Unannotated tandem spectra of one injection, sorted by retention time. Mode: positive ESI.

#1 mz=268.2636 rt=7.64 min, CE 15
107.0487 (61), 121.0294 (121), 135.0434 (237), 139.0387 (165), 140.0412 (80), 147.0443 (121), 153.0542 (285), 154.0607 (54), 165.0531 (47), 189.0928 (53), 209.1165 (999), 209.1214 (273), 210.1177 (94), 224.1349 (74)

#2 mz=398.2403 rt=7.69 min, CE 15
398.2405 (999)

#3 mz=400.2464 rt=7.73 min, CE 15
121.1025 (174), 140.0676 (111), 145.1016 (227), 175.1478 (169), 179.0859 (125), 199.1146 (169), 203.1016 (205), 205.9786 (143), 247.2020 (120), 299.8316 (227), 306.1176 (174), 327.2276 (143), 372.7580 (192), 400.2451 (999)

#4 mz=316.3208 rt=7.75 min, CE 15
102.0204 (145), 139.8866 (124), 147.9038 (205), 177.2234 (221), 188.0994 (140), 199.8436 (124), 215.1688 (185), 239.9980 (165), 262.1490 (145), 278.2450 (197), 297.2950 (257), 298.7642 (161), 310.8615 (149), 316.3176 (999)

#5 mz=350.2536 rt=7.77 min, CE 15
106.0731 (360), 107.0907 (287), 115.0952 (999), 117.0532 (200), 133.1003 (159), 148.0906 (213), 171.1201 (351), 202.9178 (383), 203.0733 (170), 203.1825 (159), 209.1289 (298), 240.0996 (202), 244.8777 (330), 277.1414 (308)

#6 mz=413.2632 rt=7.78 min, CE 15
109.1016 (648), 117.9814 (413), 127.0966 (803), 127.1112 (608), 135.0879 (934), 156.1872 (934), 171.0668 (413), 180.9053 (391), 202.9572 (956), 208.9900 (413), 287.6967 (432), 312.7472 (825), 368.1960 (608), 413.2657 (999)

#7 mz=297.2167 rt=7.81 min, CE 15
100.9729 (707), 101.0022 (738), 103.8741 (522), 136.0632 (999), 140.1460 (855), 174.8615 (722), 191.9962 (891), 207.0355 (538), 212.9835 (492), 262.9218 (584), 268.0980 (676), 282.8757 (538), 284.2736 (599), 291.2798 (507)

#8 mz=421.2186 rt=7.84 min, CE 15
143.0867 (877), 149.1290 (463), 160.9931 (390), 162.9984 (999), 164.9361 (439), 176.9629 (463), 223.0618 (877), 224.0246 (585), 242.0709 (585), 272.8250 (682), 294.9512 (463), 342.2676 (414), 389.2682 (755), 421.2158 (463)

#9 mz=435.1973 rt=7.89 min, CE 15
134.8270 (417), 137.9299 (328), 155.1776 (350), 199.0216 (420), 206.9964 (603), 259.1682 (999), 263.8642 (305), 264.1959 (305), 295.2417 (298), 308.0125 (328), 326.1947 (410), 329.2421 (335), 422.8819 (358), 435.1971 (343)

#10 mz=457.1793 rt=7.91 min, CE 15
186.9131 (999), 219.0833 (604), 222.9087 (534), 281.1493 (813), 291.9529 (604), 313.1154 (790), 322.7383 (813), 339.2584 (743), 383.7259 (813), 385.1828 (627), 392.9673 (813), 403.7868 (534), 446.0765 (534), 447.3280 (604)

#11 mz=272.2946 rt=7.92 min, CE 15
121.0281 (459), 131.9161 (999), 151.9055 (594), 161.9895 (486), 166.0593 (531), 186.0343 (405), 213.1385 (621), 235.1187 (432), 243.1767 (594)

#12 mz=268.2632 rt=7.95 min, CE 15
104.0591 (98), 117.1430 (101), 122.9034 (107), 141.0886 (117), 152.0011 (98), 152.0600 (88), 170.7874 (111), 187.8651 (101), 190.0979 (91), 196.7972 (94), 210.1446 (127), 239.7966 (104), 254.2906 (120), 268.2635 (999)

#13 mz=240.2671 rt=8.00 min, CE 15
116.0489 (428), 130.0619 (971), 143.0845 (542), 148.9875 (828), 157.8907 (999), 169.0977 (914), 186.0905 (799), 197.1361 (657)

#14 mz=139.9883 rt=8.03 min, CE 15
100.9596 (596), 105.9986 (322), 110.8549 (226), 113.8991 (287), 116.1128 (258), 124.0764 (516), 126.9487 (999), 128.0640 (677), 129.1015 (500), 131.8490 (258), 136.0139 (242)

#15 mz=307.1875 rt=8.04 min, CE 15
109.9696 (500), 123.0669 (478), 149.0223 (452), 188.1192 (326), 190.0964 (391), 202.1088 (413), 215.1063 (521), 229.0838 (630), 246.1239 (348), 250.9061 (326), 271.1985 (521), 277.1413 (586), 307.1874 (999)

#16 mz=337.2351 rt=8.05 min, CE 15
129.0552 (363), 130.9665 (316), 142.9408 (316), 148.0866 (258), 179.0595 (223), 181.0172 (316), 209.0972 (305), 235.9689 (281), 255.2292 (305), 293.1381 (258), 310.7958 (281), 329.9670 (387), 337.2311 (583), 337.2387 (999)

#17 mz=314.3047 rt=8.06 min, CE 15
130.0765 (365), 133.1062 (428), 136.1211 (285), 142.0756 (412), 148.9408 (365), 187.0667 (412), 202.1306 (365), 206.1893 (396), 227.0935 (428), 234.1562 (380), 251.1270 (317), 268.1437 (460), 271.0651 (999), 299.2272 (301)

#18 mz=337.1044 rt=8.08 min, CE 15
109.0836 (156), 111.0027 (196), 122.9874 (127), 246.0901 (182), 249.1099 (138), 253.9095 (131), 269.2696 (142), 276.3304 (207), 284.2384 (153), 293.8548 (236), 313.8305 (134), 332.1283 (196), 334.8628 (149), 337.1013 (999)

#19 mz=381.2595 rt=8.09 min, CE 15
107.0506 (112), 110.0146 (215), 163.0376 (92), 183.0331 (65), 225.1074 (65), 235.0064 (102), 283.9942 (109), 287.0889 (75), 314.9624 (65), 315.1167 (112), 339.1749 (65), 341.2143 (72), 364.2728 (89), 381.2584 (999)

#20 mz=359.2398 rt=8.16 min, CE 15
127.1026 (22), 131.0046 (19), 206.1942 (21), 264.1269 (20), 288.2936 (24), 300.2308 (23), 301.3404 (20), 302.3339 (22), 342.1186 (34), 342.4196 (22), 344.1126 (25), 345.8780 (24), 355.7305 (34), 359.2405 (999)

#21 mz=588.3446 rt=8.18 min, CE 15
178.0759 (169), 217.1270 (151), 243.1259 (163), 258.3018 (210), 381.8806 (151), 419.2310 (151), 450.2452 (169), 489.3391 (233), 509.1901 (163), 526.7478 (355), 531.1450 (320), 569.0510 (181), 576.2740 (198), 588.3470 (999)

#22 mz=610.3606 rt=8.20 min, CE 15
164.9201 (895), 207.7613 (479), 247.1228 (541), 263.7612 (999), 264.1234 (541), 266.8760 (999), 270.8643 (479), 351.0039 (500), 425.8621 (687), 488.9440 (708), 518.9954 (604), 540.3301 (916), 593.2864 (583), 595.8294 (770)

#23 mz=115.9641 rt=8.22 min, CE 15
108.0038 (999), 108.0729 (652), 109.0182 (782), 111.0791 (956)

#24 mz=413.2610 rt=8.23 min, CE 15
184.8914 (304), 191.0542 (211), 202.1529 (304), 214.9525 (187), 229.1314 (382), 233.1272 (359), 246.9716 (250), 274.9244 (281), 301.1429 (180), 345.4016 (320), 366.1228 (187), 370.7469 (304), 396.2215 (289), 413.2650 (999)

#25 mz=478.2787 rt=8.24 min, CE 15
129.1123 (333), 171.0931 (386), 195.0356 (824), 232.7536 (561), 300.7404 (350), 339.1542 (683), 351.9238 (999), 399.3105 (771), 436.1252 (386), 454.7202 (368), 461.1721 (491), 464.2909 (333), 475.8328 (315), 478.2791 (491)

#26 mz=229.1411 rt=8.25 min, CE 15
124.0886 (999), 127.0532 (599), 127.0852 (666), 129.0678 (899), 130.9115 (533), 147.0573 (766), 151.0359 (866), 186.1053 (699), 187.1203 (999), 201.0675 (500), 202.0625 (533)

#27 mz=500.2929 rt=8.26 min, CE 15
136.9227 (325), 142.9409 (999), 224.9774 (325), 283.2653 (325), 315.1982 (479), 326.2221 (513), 344.8223 (581), 375.2153 (445), 379.1619 (376), 385.1727 (342), 463.1310 (393), 464.7447 (376), 500.2883 (493), 500.2979 (374)

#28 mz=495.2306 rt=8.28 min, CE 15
120.9893 (35), 149.9611 (49), 178.9941 (54), 281.0609 (38), 298.8569 (73), 319.1993 (71), 376.2593 (38), 436.2809 (42), 441.8727 (38), 453.9592 (32), 458.1231 (57), 477.2263 (90), 491.3198 (60), 495.2304 (999)

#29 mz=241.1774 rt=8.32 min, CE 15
119.0822 (749), 121.0761 (916), 134.0381 (749), 160.9480 (666), 162.0563 (916), 171.0794 (999), 172.1107 (583), 186.0634 (583), 188.0812 (583), 199.1109 (666), 225.0822 (999)

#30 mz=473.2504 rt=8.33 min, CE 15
110.9902 (741), 162.0255 (580), 200.8618 (644), 225.0051 (709), 243.0886 (999), 284.2628 (838), 301.2142 (516), 340.7674 (548), 353.9940 (709), 432.2269 (741)

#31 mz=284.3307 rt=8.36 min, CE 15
112.8860 (22), 132.1773 (19), 147.9034 (19), 175.9642 (21), 179.8792 (18), 184.0485 (20), 198.9120 (19), 204.0305 (20), 243.1055 (22), 254.1671 (18), 255.2114 (23), 272.2439 (21), 281.2208 (21), 284.3303 (999)

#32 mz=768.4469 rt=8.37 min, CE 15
217.8414 (39), 357.1054 (58), 367.7114 (43), 419.6908 (53), 453.1617 (50), 454.0367 (39), 513.4767 (43), 550.9772 (55), 576.3669 (40), 668.0295 (59), 688.1762 (65), 734.8757 (44), 743.3286 (62), 768.4422 (999)

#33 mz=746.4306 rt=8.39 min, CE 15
403.9997 (55), 430.8217 (75), 457.2135 (47), 471.9550 (111), 486.7064 (50), 491.6952 (117), 514.3763 (80), 525.0381 (47), 642.8406 (44), 671.3797 (87), 686.3043 (67), 706.8229 (65), 733.8454 (44), 746.4290 (999)

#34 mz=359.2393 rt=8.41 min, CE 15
108.0789 (74), 207.1391 (108), 213.9218 (75), 222.0783 (79), 237.2524 (132), 251.8623 (105), 263.1215 (105), 273.2293 (90), 274.7522 (92), 336.8827 (99), 340.2632 (90), 354.8109 (141), 359.2345 (268), 359.2419 (999)

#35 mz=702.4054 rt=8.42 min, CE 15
205.1089 (46), 227.1973 (121), 382.9287 (64), 433.8403 (67), 488.1194 (70), 560.5686 (97), 568.7592 (48), 590.0264 (61), 602.2415 (74), 659.9463 (46), 667.5659 (51), 680.8951 (88), 685.3904 (46), 702.4072 (999)

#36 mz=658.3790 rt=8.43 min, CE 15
349.0517 (55), 395.1916 (56), 405.6632 (60), 423.4792 (74), 476.7268 (49), 501.4637 (69), 519.9427 (74), 538.3381 (67), 565.3204 (67), 592.8453 (51), 596.8149 (78), 623.8369 (76), 646.3734 (88), 658.3822 (999)

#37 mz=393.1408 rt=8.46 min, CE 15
141.0685 (640), 148.0871 (999), 157.0979 (486), 165.0936 (567), 170.0362 (756), 179.9485 (972), 210.1317 (513), 223.0346 (648), 242.8434 (540), 311.1289 (432), 333.2050 (675), 373.1356 (432)

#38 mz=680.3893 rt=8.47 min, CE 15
227.1985 (50), 239.8792 (29), 246.8582 (36), 303.1410 (31), 383.1389 (40), 395.1675 (39), 540.7562 (29), 542.9609 (31), 554.2589 (34), 576.0817 (30), 592.9753 (97), 635.0388 (35), 646.6177 (53), 680.3915 (999)

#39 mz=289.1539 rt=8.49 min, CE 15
125.9984 (852), 128.0498 (746), 128.0560 (576), 129.8483 (672), 132.0598 (688), 148.1377 (621), 160.8279 (590), 203.8796 (573), 208.0971 (720), 214.2122 (720), 227.8175 (672), 246.1097 (999), 263.9959 (720), 286.8258 (868)

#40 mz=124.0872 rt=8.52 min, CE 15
123.0985 (999), 124.0873 (999)

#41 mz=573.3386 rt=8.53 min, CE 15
103.0537 (375), 206.0986 (359), 216.1278 (827), 315.1296 (546), 339.0348 (437), 366.7977 (343), 385.1810 (328), 393.1411 (484), 487.2248 (453), 492.7155 (359), 541.2975 (999), 549.0560 (624), 556.8386 (640), 573.3408 (421)

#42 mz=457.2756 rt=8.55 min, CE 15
313.1587 (6), 313.1657 (5), 457.2758 (999)

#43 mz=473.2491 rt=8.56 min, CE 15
164.1552 (61), 242.9149 (115), 285.2586 (51), 296.1237 (55), 331.8878 (53), 351.1123 (88), 359.1626 (82), 399.8300 (70), 402.2194 (59), 406.1521 (55), 430.1583 (106), 454.2415 (74), 462.1543 (53), 473.2473 (999)

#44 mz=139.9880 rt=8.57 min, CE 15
105.0721 (999), 127.3058 (451)

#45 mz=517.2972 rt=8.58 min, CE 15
147.0805 (223), 195.0564 (244), 259.1354 (216), 273.2653 (295), 287.1480 (230), 291.7738 (180), 323.0633 (180), 363.1759 (187), 383.8539 (187), 394.1345 (395), 397.1295 (185), 437.2339 (180), 438.2819 (180), 517.2979 (999)

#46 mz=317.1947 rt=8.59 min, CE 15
101.0382 (611), 119.0978 (634), 177.9804 (444), 184.1011 (999), 194.0581 (389), 210.0904 (833), 220.1368 (416), 220.9361 (472), 230.9925 (527), 232.0805 (888), 274.1117 (444), 274.1371 (527), 301.1386 (805)

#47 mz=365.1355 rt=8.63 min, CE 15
165.8735 (54), 202.9837 (82), 203.8068 (65), 209.0819 (56), 232.8237 (71), 267.0672 (63), 313.0800 (62), 316.7850 (68), 322.7461 (65), 329.2159 (53), 336.6716 (71), 338.8177 (77), 359.9290 (56), 365.1348 (999)

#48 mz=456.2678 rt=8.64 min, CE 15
128.9555 (50), 134.9567 (46), 185.0354 (66), 185.0788 (46), 216.8105 (60), 259.1109 (44), 294.8818 (47), 347.1751 (38), 351.0774 (52), 417.1400 (41), 419.2266 (52), 425.7390 (65), 437.0911 (58), 456.2664 (999)

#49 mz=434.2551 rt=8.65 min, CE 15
126.0677 (49), 150.0565 (38), 200.9982 (163), 201.0355 (48), 227.0319 (37), 270.1458 (40), 291.0199 (36), 312.2958 (43), 315.1842 (40), 318.7163 (58), 333.3183 (44), 363.1390 (35), 395.2243 (37), 434.2520 (999)

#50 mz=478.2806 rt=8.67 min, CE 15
150.1015 (785), 157.0857 (833), 177.0234 (833), 184.0841 (666), 203.0508 (999), 224.8497 (998), 271.1515 (761), 316.1771 (642), 339.2843 (547), 340.2917 (809), 344.8058 (571), 375.1996 (523), 416.2227 (880), 434.2316 (677)

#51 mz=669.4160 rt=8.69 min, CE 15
668.7209 (68), 669.0570 (90), 669.3846 (26), 669.4155 (999), 669.7155 (10), 669.7300 (13)

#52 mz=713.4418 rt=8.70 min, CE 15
185.0772 (14), 387.1773 (12), 443.4392 (11), 494.0695 (13), 521.6902 (14), 576.2534 (11), 595.3537 (15), 616.5997 (10), 625.3687 (20), 657.0564 (10), 668.7243 (51), 669.0491 (19), 694.3726 (14), 713.4413 (999)

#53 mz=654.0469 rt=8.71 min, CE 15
410.7799 (16), 451.2259 (15), 514.0601 (19), 562.2297 (11), 573.1724 (13), 610.0154 (17), 610.3505 (43), 611.0214 (12), 625.0322 (16), 630.6805 (22), 631.0311 (12), 638.5648 (11), 645.9559 (11), 654.0446 (999)

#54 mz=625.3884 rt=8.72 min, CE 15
199.0925 (15), 200.8620 (7), 303.1453 (13), 419.2255 (8), 485.7632 (13), 529.2856 (7), 563.4831 (7), 573.8119 (9), 580.5739 (7), 581.3442 (10), 582.9935 (14), 595.3250 (7), 605.6849 (8), 625.3885 (999)

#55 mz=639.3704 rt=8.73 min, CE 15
254.1468 (14), 375.1960 (16), 463.2549 (17), 577.0914 (14), 595.3251 (13), 595.3443 (49), 595.3530 (20), 595.6812 (50), 595.6912 (27), 596.0172 (27), 600.5370 (18), 602.3975 (15), 611.0278 (16), 639.3687 (999)

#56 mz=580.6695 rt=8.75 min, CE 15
105.9593 (11), 271.1561 (6), 287.1487 (9), 331.1718 (8), 419.2242 (7), 471.2529 (7), 507.6188 (9), 509.4857 (6), 518.5738 (6), 536.6366 (10), 536.9763 (11), 551.3100 (9), 553.9818 (7), 580.6685 (999)

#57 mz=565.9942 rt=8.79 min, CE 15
255.0136 (22), 437.7377 (18), 451.0765 (24), 451.2261 (20), 521.9559 (18), 521.9678 (29), 522.0438 (25), 522.3020 (61), 523.3030 (18), 524.2822 (55), 536.0766 (21), 536.6526 (23), 557.2594 (34), 565.9926 (999)

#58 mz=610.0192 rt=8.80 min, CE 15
307.0481 (41), 335.1237 (68), 335.2148 (41), 416.8942 (49), 434.2928 (46), 517.3176 (47), 551.6485 (58), 558.6362 (42), 566.3136 (151), 569.4512 (41), 586.6567 (50), 595.8420 (50), 610.0123 (792), 610.0251 (999)

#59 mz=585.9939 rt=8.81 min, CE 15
184.8852 (96), 265.1036 (171), 356.9517 (93), 405.2097 (90), 485.2573 (109), 561.9884 (109), 565.9968 (999), 566.3296 (862), 566.3478 (272), 566.9840 (112), 567.0108 (342), 567.9363 (171), 570.3029 (495), 585.9880 (221)

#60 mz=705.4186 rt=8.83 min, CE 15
573.3169 (5), 662.3610 (7), 662.8685 (6), 705.4180 (999)

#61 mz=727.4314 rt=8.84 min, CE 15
177.1112 (5), 493.2365 (7), 661.3887 (25), 661.8886 (19), 662.3974 (8), 684.3621 (8), 684.8781 (10), 692.4120 (5), 692.5905 (8), 708.3640 (5), 727.4315 (999)

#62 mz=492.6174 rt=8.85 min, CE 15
126.0681 (507), 156.9966 (476), 186.9082 (384), 199.0063 (599), 204.0667 (630), 227.2022 (630), 333.2459 (415), 388.4229 (799), 419.7265 (507), 449.2346 (645), 454.1736 (400), 473.3313 (415), 482.6655 (400), 489.8240 (999)

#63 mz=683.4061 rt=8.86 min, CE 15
309.1622 (8), 477.7791 (6), 515.7737 (8), 529.2916 (6), 551.2851 (7), 608.6302 (7), 617.3625 (10), 640.3429 (11), 640.3684 (14), 640.8500 (11), 643.8932 (7), 648.3752 (6), 664.3893 (10), 683.4048 (999)

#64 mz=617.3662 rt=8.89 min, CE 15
156.8050 (11), 205.0644 (7), 254.9405 (9), 255.1570 (10), 274.9871 (7), 301.1697 (7), 312.2315 (7), 370.2548 (7), 451.9788 (7), 540.9622 (9), 545.8042 (12), 567.3181 (11), 584.9696 (7), 617.3657 (999)

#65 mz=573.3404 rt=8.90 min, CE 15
200.8636 (6), 273.1305 (5), 375.2070 (7), 391.8217 (5), 435.2160 (6), 463.2574 (7), 498.7203 (6), 510.2676 (5), 531.2968 (5), 537.2941 (6), 551.3860 (6), 573.3403 (999)

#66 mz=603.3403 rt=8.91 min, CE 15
175.0938 (61), 362.7651 (54), 369.1883 (95), 451.2274 (82), 460.4955 (54), 551.3196 (61), 556.3464 (61), 573.2925 (51), 573.3360 (122), 573.3452 (320), 573.8335 (163), 585.3417 (95), 590.6572 (91), 603.3386 (999)

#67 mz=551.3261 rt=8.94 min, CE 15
104.0681 (19), 132.0568 (15), 144.0643 (13), 199.0478 (18), 259.1175 (16), 291.6835 (42), 295.1414 (20), 323.1078 (16), 366.1194 (15), 418.3289 (15), 516.7916 (18), 532.2875 (17), 548.0610 (14), 551.3267 (999)

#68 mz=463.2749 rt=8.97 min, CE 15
110.9124 (16), 138.8901 (16), 200.8632 (14), 243.1218 (19), 252.1365 (15), 271.1501 (25), 293.2997 (22), 308.8753 (14), 361.9978 (17), 371.3966 (15), 375.1980 (16), 426.1465 (15), 445.0088 (17), 463.2758 (999)

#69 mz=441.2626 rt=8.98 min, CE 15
120.9864 (17), 131.0841 (15), 155.0666 (25), 171.0644 (18), 173.0744 (16), 229.1028 (24), 271.1487 (15), 273.1256 (25), 303.1388 (15), 331.1729 (36), 375.1945 (17), 385.1859 (18), 419.2203 (33), 441.2624 (999)

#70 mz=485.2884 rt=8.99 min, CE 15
131.0006 (65), 148.0872 (65), 176.9919 (65), 197.0822 (60), 206.9033 (69), 216.8360 (113), 252.8922 (141), 285.0631 (67), 287.1398 (60), 333.9610 (62), 404.8881 (69), 408.5032 (65), 447.3512 (83), 485.2895 (999)

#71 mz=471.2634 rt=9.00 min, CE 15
102.0910 (565), 135.0777 (498), 139.1113 (674), 168.8812 (565), 200.8645 (999), 225.1710 (456), 249.0917 (565), 264.9622 (652), 297.8112 (739), 391.1894 (521), 411.2905 (500), 415.2591 (804), 424.2670 (478), 471.2691 (978)

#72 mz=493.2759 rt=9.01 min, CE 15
101.0411 (636), 129.0539 (999), 133.9101 (772), 180.9007 (795), 199.0912 (545), 227.1983 (818), 231.2820 (613), 242.8230 (613), 267.0681 (613), 356.1552 (636), 394.4381 (659), 415.0400 (863), 427.2208 (931), 463.2740 (613)

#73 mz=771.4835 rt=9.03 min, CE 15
109.8838 (6), 199.0930 (7), 210.0510 (6), 344.7515 (8), 424.7687 (6), 515.1808 (8), 588.0015 (6), 623.7102 (8), 675.2549 (6), 685.3678 (9), 686.3696 (7), 697.0351 (7), 750.1656 (15), 771.4835 (999)

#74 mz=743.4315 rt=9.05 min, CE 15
258.8154 (26), 301.0014 (28), 385.7232 (25), 431.9364 (23), 460.7863 (27), 533.2109 (25), 587.7397 (24), 627.9924 (23), 640.4477 (51), 704.3967 (27), 710.8794 (27), 712.9170 (33), 713.4174 (37), 743.4247 (999)

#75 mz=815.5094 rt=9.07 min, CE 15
233.8867 (15), 244.0910 (14), 271.1519 (16), 427.4844 (21), 630.3740 (15), 675.1312 (142), 688.8777 (16), 740.9534 (29), 781.5662 (22), 783.6757 (16), 783.9495 (16), 785.9373 (19), 786.2373 (14), 815.5082 (999)

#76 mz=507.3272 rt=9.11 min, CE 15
115.8738 (7), 124.9040 (7), 155.0689 (11), 171.0636 (12), 243.1187 (12), 265.7039 (9), 287.1457 (7), 391.0872 (9), 421.2149 (11), 422.2169 (9), 436.2378 (12), 447.5175 (9), 476.1835 (11), 507.3269 (999)

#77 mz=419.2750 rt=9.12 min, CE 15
138.0530 (13), 149.0222 (14), 216.8399 (11), 278.0628 (20), 302.8449 (12), 307.1615 (12), 309.0743 (41), 327.3071 (17), 334.1711 (18), 334.3331 (12), 350.1659 (18), 361.2299 (18), 404.7307 (12), 419.2762 (999)

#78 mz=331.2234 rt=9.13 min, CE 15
148.0535 (363), 157.0789 (248), 169.0764 (255), 171.0530 (261), 198.0738 (276), 203.0618 (783), 204.0652 (250), 204.0705 (399), 205.0728 (306), 205.0804 (677), 231.0550 (369), 245.1100 (999), 288.1495 (706), 331.2213 (363)

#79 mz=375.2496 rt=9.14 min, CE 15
112.9697 (79), 149.0493 (79), 191.1811 (75), 199.1649 (108), 205.0772 (112), 215.1372 (104), 263.1417 (104), 293.2276 (112), 306.0976 (79), 319.0999 (128), 350.6513 (75), 356.1461 (145), 361.1973 (116), 375.2496 (999)

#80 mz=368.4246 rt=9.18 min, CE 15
115.0847 (28), 177.0204 (26), 180.9448 (34), 184.8880 (26), 192.1100 (40), 199.1334 (22), 206.1189 (26), 241.9028 (37), 282.2757 (65), 321.1250 (32), 346.9638 (63), 347.3487 (25), 349.7010 (25), 368.4232 (999)

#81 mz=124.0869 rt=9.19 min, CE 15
124.0881 (999)

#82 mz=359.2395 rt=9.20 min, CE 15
112.0731 (140), 119.0859 (77), 177.8988 (83), 186.9167 (152), 203.1448 (101), 215.0922 (86), 234.0542 (95), 245.0702 (83), 246.1718 (62), 301.7670 (57), 316.1587 (86), 342.3321 (83), 344.1037 (60), 359.2381 (999)

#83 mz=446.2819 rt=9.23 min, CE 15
112.8788 (321), 199.1652 (273), 273.1780 (209), 303.1224 (225), 315.9819 (295), 323.0203 (289), 336.7891 (230), 345.3661 (230), 400.1881 (230), 400.9968 (257), 416.6891 (236), 429.8926 (252), 441.7693 (279), 446.2841 (999)

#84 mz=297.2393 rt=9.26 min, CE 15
107.0636 (621), 131.0854 (486), 134.0999 (513), 175.8637 (486), 184.8909 (999), 268.0814 (459)

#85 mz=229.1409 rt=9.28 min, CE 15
121.0755 (431), 136.0854 (318), 144.0775 (431), 148.9048 (681), 162.0788 (704), 162.1096 (340), 170.0739 (636), 174.1333 (340), 184.0830 (726), 188.1187 (590), 193.0017 (474), 201.0515 (545), 229.1383 (999)

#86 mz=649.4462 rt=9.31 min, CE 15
145.8088 (17), 146.1335 (10), 182.0723 (12), 184.1753 (12), 222.7718 (10), 271.1755 (13), 327.3902 (14), 357.7370 (11), 365.9264 (15), 458.4572 (15), 535.3361 (13), 552.3526 (12), 629.3741 (11), 649.4462 (999)

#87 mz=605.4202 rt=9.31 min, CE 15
126.9556 (28), 128.9540 (6), 200.8681 (5), 605.4219 (999)

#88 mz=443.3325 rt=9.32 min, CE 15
121.1045 (17), 144.9281 (19), 192.1853 (15), 192.9593 (20), 196.0052 (38), 222.9137 (19), 283.2212 (26), 287.7463 (15), 289.1375 (17), 344.8179 (46), 382.8871 (17), 384.1202 (18), 422.8999 (15), 443.3326 (999)

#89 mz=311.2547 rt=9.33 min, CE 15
108.0926 (246), 128.0607 (179), 145.0252 (116), 145.0892 (95), 175.1071 (130), 183.0899 (145), 201.0881 (140), 246.8620 (111), 265.0228 (97), 270.2823 (116), 276.1492 (111), 294.1266 (111), 304.0592 (106), 311.2578 (999)

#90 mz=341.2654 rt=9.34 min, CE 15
106.0887 (49), 109.0992 (71), 112.9586 (58), 162.1035 (88), 181.0742 (80), 211.9060 (132), 216.0591 (52), 217.0434 (72), 285.0535 (52), 296.2894 (102), 320.3833 (50), 324.2176 (52), 326.8328 (61), 341.2636 (999)

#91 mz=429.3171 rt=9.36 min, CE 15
311.2913 (7), 429.3176 (999)

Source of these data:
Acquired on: Waters SYNAPT G2-S
